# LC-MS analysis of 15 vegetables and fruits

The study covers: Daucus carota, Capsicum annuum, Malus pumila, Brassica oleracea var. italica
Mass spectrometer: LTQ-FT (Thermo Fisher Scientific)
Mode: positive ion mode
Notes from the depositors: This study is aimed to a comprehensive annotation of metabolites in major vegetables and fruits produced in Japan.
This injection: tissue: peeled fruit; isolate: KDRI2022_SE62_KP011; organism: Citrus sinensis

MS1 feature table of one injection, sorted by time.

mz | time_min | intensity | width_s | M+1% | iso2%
277.180 | 91.04 | 1.2e4 | 26 | - | -
271.188 | 91.11 | 1.2e4 | 96 | - | -
239.212 | 91.17 | 8.7e3 | 100 | - | -
562.954 | 91.23 | 1.3e4 | 32 | - | -
654.537 | 91.32 | 9.4e3 | 35 | - | -
281.247 | 91.32 | 8.8e3 | 116 | - | -
303.084 | 91.32 | 7.4e3 | 21 | - | -
392.226 | 91.39 | 5.2e3 | 24 | - | -
641.563 | 91.53 | 9.8e3 | 24 | - | -
283.263 | 91.57 | 1.1e4 | 211 | - | -
342.253 | 91.61 | 1.0e4 | 72 | - | -
303.087 | 91.61 | 9.5e3 | 48 | - | -
282.279 | 91.69 | 7.2e4 | 31 | 19 | -
300.289 | 91.69 | 3.5e4 | 31 | - | -
846.074 | 91.76 | 1.2e4 | 51 | - | -
524.301 | 91.76 | 1.0e4 | 35 | - | -
740.515 | 91.83 | 1.1e4 | 68 | - | -
1124.106 | 91.97 | 1.9e4 | 38 | - | -
425.288 | 92.04 | 2.4e4 | 64 | 38 | -
751.773 | 92.09 | 1.4e4 | 28 | - | -
749.424 | 92.13 | 1.3e4 | 20 | - | -
522.250 | 92.17 | 5.1e4 | 17 | 35 | -
505.223 | 92.17 | 3.5e4 | 17 | 45 | -
536.266 | 92.17 | 2.5e4 | 21 | - | -
550.291 | 92.17 | 1.2e4 | 14 | - | -
271.188 | 92.33 | 8.8e3 | 95 | - | -
466.266 | 92.33 | 8.2e3 | 18 | - | -
436.251 | 92.33 | 7.2e3 | 29 | - | -
843.095 | 92.43 | 2.7e4 | 40 | - | -
426.289 | 92.43 | 8.2e3 | 30 | - | -
484.277 | 92.47 | 8.8e3 | 20 | - | -
361.221 | 92.53 | 1.4e4 | 17 | - | -
839.170 | 92.60 | 1.3e4 | 27 | - | -
325.256 | 92.64 | 1.3e4 | 25 | - | -
425.290 | 92.64 | 1.3e4 | 17 | - | -
497.346 | 92.70 | 1.0e4 | 15 | - | -
740.525 | 92.70 | 8.7e3 | 17 | - | -
528.306 | 92.70 | 8.0e3 | 21 | - | -
303.085 | 92.70 | 7.9e3 | 30 | - | -
300.288 | 92.70 | 7.8e3 | 39 | - | -
641.564 | 92.78 | 1.0e4 | 28 | - | -
428.336 | 92.78 | 9.6e3 | 56 | - | -
487.296 | 92.84 | 1.2e4 | 73 | - | -
749.416 | 92.84 | 1.1e4 | 30 | - | -
676.384 | 92.88 | 9.7e3 | 20 | - | -
967.417 | 92.98 | 2.5e4 | 141 | - | -
562.953 | 92.98 | 1.6e4 | 32 | - | -
352.305 | 92.98 | 6.7e3 | 48 | - | -
536.376 | 93.12 | 2.3e4 | 33 | - | -
541.334 | 93.12 | 1.5e4 | 34 | - | -
748.644 | 93.18 | 2.8e4 | 29 | - | -
281.246 | 93.26 | 1.2e4 | 23 | - | -
279.232 | 93.35 | 1.3e4 | 44 | - | -
513.279 | 93.35 | 5.8e3 | 29 | - | -
528.297 | 93.42 | 9.8e3 | 24 | - | -
544.337 | 93.50 | 4.9e4 | 62 | 22 | -
560.310 | 93.50 | 4.7e4 | 62 | 26 | -
440.241 | 93.50 | 2.7e4 | 54 | - | -
354.319 | 93.50 | 1.0e4 | 92 | - | -
834.639 | 93.56 | 7.5e4 | 73 | 54 | 22
600.331 | 93.56 | 5.9e4 | 77 | 38 | -
751.766 | 93.56 | 2.1e4 | 188 | - | -
959.684 | 93.56 | 1.9e4 | 91 | - | -
562.953 | 93.56 | 1.6e4 | 36 | - | -
522.250 | 93.56 | 8.5e3 | 51 | - | -
750.204 | 93.65 | 4.5e4 | 384 | - | -
613.691 | 93.65 | 2.7e4 | 360 | - | -
962.242 | 93.65 | 2.6e4 | 58 | - | -
846.070 | 93.65 | 1.9e4 | 77 | - | -
675.750 | 93.74 | 6.1e4 | 76 | - | -
612.646 | 93.74 | 3.7e4 | 147 | - | -
522.291 | 93.74 | 2.7e4 | 85 | - | -
368.424 | 93.74 | 2.0e4 | 25 | - | -
519.214 | 93.83 | 1.3e4 | 46 | - | -
615.791 | 93.91 | 1.9e4 | 344 | - | -
670.708 | 93.91 | 1.4e4 | 59 | - | -
847.065 | 93.99 | 1.8e4 | 113 | - | -
410.239 | 94.04 | 9.6e3 | 60 | - | -
610.567 | 94.10 | 2.5e4 | 507 | - | -
748.643 | 94.16 | 2.9e4 | 87 | - | -
562.069 | 94.16 | 1.3e4 | 21 | - | -
271.188 | 94.16 | 8.6e3 | 29 | - | -
561.196 | 94.33 | 1.3e4 | 40 | - | -
959.678 | 94.45 | 1.9e4 | 17 | - | -
749.428 | 94.45 | 8.6e3 | 16 | - | -
254.090 | 94.50 | 6.9e3 | 31 | - | -
951.845 | 94.55 | 1.0e4 | 53 | - | -
426.232 | 94.55 | 8.2e3 | 35 | - | -
702.215 | 94.60 | 1.5e4 | 60 | 60 | -
671.534 | 94.60 | 1.0e4 | 34 | - | -
653.522 | 94.66 | 1.9e4 | 57 | - | -
428.336 | 94.66 | 1.3e4 | 102 | - | -
673.222 | 94.70 | 4.8e4 | 21 | - | -
391.283 | 94.78 | 8.4e3 | 20 | - | -
353.268 | 94.84 | 7.6e4 | 24 | 22 | -
964.826 | 94.84 | 3.1e4 | 189 | - | -
846.072 | 94.84 | 2.0e4 | 34 | - | -
751.774 | 94.84 | 1.6e4 | 30 | - | -
843.098 | 94.95 | 2.9e4 | 48 | - | -
391.288 | 94.95 | 9.6e3 | 26 | - | -
524.306 | 94.99 | 9.9e3 | 31 | - | -
562.950 | 95.05 | 1.5e4 | 63 | - | -
466.261 | 95.10 | 1.1e4 | 23 | - | -
283.263 | 95.16 | 1.5e4 | 165 | - | -
675.750 | 95.22 | 5.3e4 | 44 | - | -
739.516 | 95.22 | 1.7e4 | 36 | - | -
352.302 | 95.28 | 9.5e3 | 48 | - | -
510.297 | 95.28 | 7.7e3 | 25 | - | -
967.415 | 95.33 | 2.3e4 | 57 | - | -
468.280 | 95.33 | 1.4e4 | 43 | - | -
670.712 | 95.33 | 1.3e4 | 43 | - | -
329.288 | 95.33 | 1.1e4 | 93 | - | -
653.512 | 95.44 | 1.4e4 | 43 | - | -
426.233 | 95.44 | 1.1e4 | 50 | - | -
482.323 | 95.50 | 1.8e4 | 32 | - | -
645.592 | 95.62 | 9.8e3 | 61 | - | -
510.290 | 95.62 | 8.9e3 | 65 | - | -
271.188 | 95.76 | 1.2e4 | 75 | - | -
414.235 | 95.82 | 8.7e3 | 25 | - | -
436.258 | 95.82 | 8.4e3 | 36 | - | -
751.768 | 95.88 | 1.6e4 | 89 | - | -
1105.699 | 95.88 | 1.5e4 | 34 | - | -
962.240 | 95.94 | 2.6e4 | 33 | - | -
843.096 | 95.99 | 3.3e4 | 38 | - | -
1124.111 | 95.99 | 1.8e4 | 42 | - | -
279.231 | 95.99 | 1.3e4 | 56 | - | -
353.268 | 96.04 | 3.4e4 | 25 | - | -
614.291 | 96.04 | 3.2e4 | 33 | - | -
484.275 | 96.04 | 1.3e4 | 162 | - | -
676.596 | 96.04 | 9.2e3 | 42 | - | -
647.542 | 96.10 | 2.9e4 | 22 | - | -
613.692 | 96.10 | 2.1e4 | 38 | - | -
346.284 | 96.10 | 9.1e3 | 76 | - | -
562.954 | 96.17 | 1.4e4 | 108 | - | -
536.166 | 96.17 | 1.3e4 | 160 | - | -
637.543 | 96.24 | 1.2e4 | 96 | - | -
556.298 | 96.24 | 8.8e3 | 27 | - | -
401.289 | 96.31 | 1.6e4 | 73 | - | -
738.506 | 96.36 | 7.8e4 | 179 | - | -
537.531 | 96.36 | 1.0e4 | 78 | - | -
207.159 | 96.36 | 4.4e3 | 25 | - | -
716.507 | 96.46 | 1.9e4 | 78 | - | -
839.165 | 96.46 | 1.9e4 | 52 | - | -
847.063 | 96.46 | 1.6e4 | 52 | - | -
524.307 | 96.46 | 1.4e4 | 54 | - | -
359.261 | 96.52 | 1.8e4 | 118 | - | -
645.586 | 96.52 | 1.2e4 | 26 | - | -
739.510 | 96.58 | 3.5e4 | 129 | - | -
967.425 | 96.58 | 1.9e4 | 20 | - | -
410.239 | 96.58 | 1.2e4 | 119 | - | -
528.302 | 96.58 | 1.2e4 | 26 | - | -
715.510 | 96.62 | 4.3e4 | 255 | - | -
671.550 | 96.62 | 1.6e4 | 62 | - | -
985.583 | 96.62 | 1.4e4 | 26 | - | -
519.137 | 96.62 | 9.9e3 | 92 | - | -
846.065 | 96.69 | 1.4e4 | 41 | - | -
558.318 | 96.69 | 1.3e4 | 39 | - | -
558.306 | 96.75 | 8.4e3 | 29 | - | -
584.326 | 96.75 | 8.3e3 | 29 | - | -
952.850 | 96.81 | 1.2e4 | 17 | - | -
426.287 | 96.81 | 9.9e3 | 20 | - | -
714.507 | 96.86 | 9.6e4 | 284 | - | -
615.787 | 96.94 | 1.9e4 | 73 | - | -
466.265 | 96.94 | 1.2e4 | 209 | - | -
428.337 | 97.05 | 1.6e4 | 97 | - | -
644.494 | 97.12 | 1.5e4 | 47 | - | -
645.591 | 97.12 | 1.3e4 | 30 | - | -
952.843 | 97.12 | 1.1e4 | 20 | - | -
749.423 | 97.12 | 9.2e3 | 21 | - | -
613.691 | 97.18 | 2.3e4 | 40 | - | -
602.350 | 97.18 | 7.9e3 | 24 | - | -
653.513 | 97.23 | 1.9e4 | 95 | - | -
641.568 | 97.30 | 2.0e4 | 75 | - | -
239.211 | 97.30 | 7.9e3 | 62 | - | -
600.471 | 97.34 | 2.0e4 | 29 | - | -
204.086 | 97.34 | 1.3e4 | 24 | - | -
568.341 | 97.34 | 9.0e3 | 29 | - | -
951.836 | 97.39 | 2.0e4 | 77 | - | -
434.275 | 97.39 | 1.9e4 | 15 | - | -
602.337 | 97.39 | 9.2e3 | 37 | - | -
346.288 | 97.39 | 6.5e3 | 31 | - | -
425.214 | 97.46 | 8.5e4 | 21 | - | -
329.159 | 97.46 | 7.3e4 | 21 | - | -
487.301 | 97.46 | 5.6e4 | 21 | - | -
361.222 | 97.46 | 5.3e4 | 21 | - | -
441.188 | 97.46 | 4.4e4 | 21 | - | -
259.154 | 97.46 | 3.7e4 | 15 | - | -
962.246 | 97.46 | 3.2e4 | 124 | - | -
273.096 | 97.46 | 1.6e4 | 16 | - | -
562.956 | 97.46 | 1.5e4 | 28 | - | -
448.292 | 97.46 | 1.2e4 | 21 | - | -
864.522 | 97.46 | 1.2e4 | 32 | - | -
281.247 | 97.46 | 1.1e4 | 57 | - | -
271.189 | 97.46 | 1.0e4 | 37 | - | -
614.498 | 97.46 | 6.0e3 | 29 | - | -
739.515 | 97.52 | 2.9e4 | 48 | - | -
843.097 | 97.59 | 3.2e4 | 63 | - | -
668.605 | 97.59 | 2.9e4 | 69 | - | -
967.415 | 97.72 | 2.2e4 | 93 | - | -
562.073 | 97.72 | 1.6e4 | 101 | - | -
